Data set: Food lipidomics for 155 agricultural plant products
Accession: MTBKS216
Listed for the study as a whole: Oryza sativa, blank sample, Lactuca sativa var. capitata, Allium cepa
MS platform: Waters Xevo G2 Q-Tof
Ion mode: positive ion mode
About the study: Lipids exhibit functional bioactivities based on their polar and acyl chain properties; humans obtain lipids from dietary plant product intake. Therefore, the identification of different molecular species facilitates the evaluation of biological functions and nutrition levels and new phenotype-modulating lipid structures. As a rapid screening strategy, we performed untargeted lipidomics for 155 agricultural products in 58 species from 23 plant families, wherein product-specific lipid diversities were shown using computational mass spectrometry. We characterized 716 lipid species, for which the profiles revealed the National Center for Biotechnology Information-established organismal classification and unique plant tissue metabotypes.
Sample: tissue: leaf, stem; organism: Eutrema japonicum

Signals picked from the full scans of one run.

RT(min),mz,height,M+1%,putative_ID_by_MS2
4.48,907.518,1.9e5,74,
4.48,718.531,4.5e3,41,
4.48,798.605,4.1e3,53,
4.48,569.432,2.6e3,30,
4.48,906.514,2.4e3,-,
4.48,693.452,1.4e3,-,
4.51,760.581,4.7e4,46,PC 34:1; C42H82NO8P [M+H]+
4.51,886.555,3.9e3,-,
4.54,924.651,1.4e3,-,
4.57,632.522,2.4e4,44,DG 36:5; C39H66O5 [M+NH4]+
4.57,615.497,2.6e3,-,
4.57,690.496,2.2e3,-,
4.57,741.522,1.6e3,-,
4.59,786.596,6.8e4,47,PC 36:2; C44H84NO8P [M+H]+
4.61,744.551,7.0e3,45,
4.61,597.490,1.6e3,-,
4.63,828.652,5.7e3,58,
4.63,824.619,2.1e3,64,
4.63,764.635,1.4e3,47,
4.68,537.533,1.2e4,-,
4.68,774.603,3.5e3,-,
4.68,812.592,2.3e3,-,
4.69,658.540,2.1e3,-,
4.69,789.601,1.8e3,-,
4.74,776.613,6.2e4,46,
4.74,802.628,1.0e4,52,
4.74,907.520,6.0e3,-,
4.74,1553.229,3.4e3,-,
4.74,842.590,2.7e3,55,
4.74,868.605,2.2e3,45,
4.74,800.611,2.2e3,58,
4.76,798.596,4.0e3,-,
4.76,997.704,4.0e3,-,
4.76,313.275,2.2e3,-,
4.76,1013.728,2.0e3,89,
4.76,885.557,1.7e3,89,
4.78,650.569,4.5e3,23,
4.78,335.257,4.5e3,-,
4.78,613.478,2.0e3,-,
4.80,608.522,8.2e4,44,
4.80,591.496,1.4e4,41,
4.80,770.567,1.1e4,42,PE 38:3; C43H80NO8P [M+H]+
4.80,816.651,1.0e4,58,
4.80,649.551,2.7e3,-,
4.84,842.668,1.2e5,57,C48H92NO10+
4.84,680.616,1.6e4,47,
4.86,634.539,4.2e4,42,
4.86,573.486,8.3e3,31,
4.86,617.512,4.5e3,46,
4.86,864.657,1.9e3,79,
4.86,675.564,1.6e3,-,
4.89,690.507,2.1e3,-,
4.89,693.444,1.3e3,-,
4.92,599.503,4.4e3,40,
4.92,430.378,3.2e3,-,
4.93,891.526,2.3e3,-,
4.96,790.630,1.4e4,46,
4.97,826.672,2.3e3,63,
4.99,788.612,6.9e3,-,
5.00,998.715,4.6e3,51,
5.00,666.602,2.7e3,45,
5.00,812.611,9.8e3,48,
5.00,1015.741,1.5e3,92,
5.01,789.618,2.8e3,-,
5.01,716.516,2.2e3,32,
5.01,715.507,1.9e3,-,
5.02,429.372,8.0e3,-,
5.02,830.660,2.9e3,60,
5.02,690.501,1.8e3,-,
5.03,810.597,1.2e4,47,PE 41:4; C46H84NO8P [M+H]+
5.03,830.669,3.8e3,46,
5.05,856.684,1.6e4,56,
5.05,909.532,3.3e3,75,
5.05,694.631,2.0e3,43,
5.05,760.560,1.6e3,-,
5.05,708.512,1.4e3,42,
5.07,663.452,3.0e4,44,Tris(2;4-di-tert-butylphenyl)phosphate; C42H63O4P [M+H]+
5.07,610.541,1.5e4,46,DG 34:2; C37H68O5 [M+NH4]+
5.07,680.481,6.2e3,44,
5.07,721.503,4.4e3,-,
5.07,722.513,3.9e3,41,
5.07,313.276,1.6e3,-,
5.07,716.528,1.5e3,-,
5.07,772.581,1.5e3,-,
5.07,551.423,1.3e3,-,
5.09,887.569,1.7e3,-,
5.09,891.524,1.6e3,-,
5.13,996.710,1.9e4,65,
5.13,636.553,5.7e3,43,
5.13,826.672,4.7e3,35,
5.13,575.505,2.5e3,41,
5.13,1001.666,1.5e3,-,
5.14,565.564,8.9e3,44,
5.18,804.646,2.3e4,53,
5.18,885.551,1.5e4,65,
5.18,655.601,2.1e3,-,
5.21,680.616,3.0e4,47,C42H82NO5+
5.21,974.723,3.6e3,52,
5.21,975.711,2.5e3,-,
5.21,870.618,1.8e3,-,
5.23,893.538,5.0e5,71,
5.23,1573.146,8.7e3,133,
5.26,892.530,3.8e4,-,
5.26,1000.732,3.3e3,59,
5.26,570.440,2.2e3,52,
5.29,844.684,2.2e4,58,C48H93NO10 [M+H]+
5.29,824.613,2.1e4,51,PE 42:4; C47H86NO8P [M+H]+
5.29,870.695,7.3e3,45,
5.29,798.597,6.2e3,48,
5.29,682.626,3.6e3,-,
5.29,907.513,3.4e3,84,
5.29,908.529,2.1e3,-,
5.31,872.573,3.2e3,33,
5.34,1022.737,6.3e3,-,
5.34,1024.746,1.9e3,-,
5.35,951.595,1.9e3,68,
5.36,552.431,8.6e3,55,
5.37,447.831,1.5e3,56,
5.38,852.672,2.1e3,70,
5.38,684.200,1.6e3,-,
5.39,779.540,1.3e3,-,
5.41,612.554,2.8e3,48,
5.41,690.500,1.8e3,-,
5.41,892.514,1.5e3,-,
5.41,818.660,2.6e3,46,
5.41,756.551,3.5e3,-,
5.41,780.554,1.6e3,-,
5.42,638.609,4.0e3,-,
5.42,668.619,2.3e3,-,
5.44,664.621,1.7e4,50,
5.44,694.631,5.3e3,49,
5.44,976.749,1.4e3,-,
5.46,757.548,1.4e3,-,
5.46,976.736,1.3e3,-,
5.46,638.571,1.3e3,-,
5.47,535.430,4.1e3,40,
5.49,1024.741,1.3e5,70,
5.49,838.628,7.7e3,52,
5.49,1066.778,4.4e3,61,
5.49,1029.695,3.8e3,80,
5.49,1065.768,3.5e3,-,
5.49,814.630,3.3e3,-,
5.49,573.485,1.5e3,-,
5.49,812.596,1.4e3,-,
5.50,840.667,2.3e4,54,C52H90NO7+
5.50,858.702,7.1e3,-,
5.50,812.614,2.8e3,57,
5.50,780.547,1.6e3,-,
5.50,1052.776,1.3e3,-,
5.52,491.445,1.9e4,39,
5.52,800.621,1.6e3,54,
5.54,826.626,1.0e4,42,PE 42:3; C47H88NO8P [M+H]+
5.54,1383.965,1.8e3,-,
5.57,893.537,1.9e4,71,
5.57,871.583,3.7e3,-,
5.57,800.606,2.5e3,31,
5.58,552.437,2.7e3,-,
5.59,892.530,4.0e3,-,
5.59,872.574,2.3e3,30,
5.60,716.519,1.5e3,-,
5.64,593.601,2.3e3,-,
5.64,782.563,1.9e3,-,
5.65,1052.604,3.1e3,65,
5.65,906.716,2.8e3,77,
5.65,859.638,1.6e3,70,
5.67,854.683,5.9e4,57,C53H92NO7+
5.67,397.381,1.8e3,-,
5.68,682.631,2.2e4,45,C42H83NO5 [M+H]+
5.68,678.634,7.7e3,47,
5.68,708.646,6.7e3,-,
5.68,652.623,2.4e3,46,
5.70,709.641,2.9e3,-,
5.70,915.558,2.8e3,64,
5.70,871.592,1.5e3,-,
5.74,827.631,8.5e3,46,
5.74,852.645,4.0e3,55,
5.74,710.664,1.5e3,63,
5.76,826.628,1.5e4,59,PE 42:3; C47H88NO8P [M+H]+
5.76,872.715,1.2e4,55,C50H97NO10 [M+H]+
5.76,1026.754,5.3e3,67,
5.76,894.686,1.8e3,51,
5.77,1026.768,4.8e3,74,
5.77,840.646,1.8e3,-,
5.77,888.569,1.8e3,-,
5.78,842.679,3.4e3,-,
5.78,1000.750,2.1e3,55,
5.79,505.458,4.8e3,31,
5.80,887.566,3.3e3,-,
5.83,1067.786,1.7e3,-,
5.83,1066.790,1.6e3,-,
5.84,1093.801,3.1e3,-,
5.84,1080.799,1.7e3,72,
5.85,1052.773,8.6e4,76,
5.85,1057.730,4.7e3,75,
5.85,1094.806,4.1e3,53,
5.85,1056.784,1.5e3,-,
5.86,1094.816,4.5e3,49,
5.86,872.571,1.4e3,-,
5.87,830.684,3.1e3,66,
5.89,758.217,2.9e3,-,
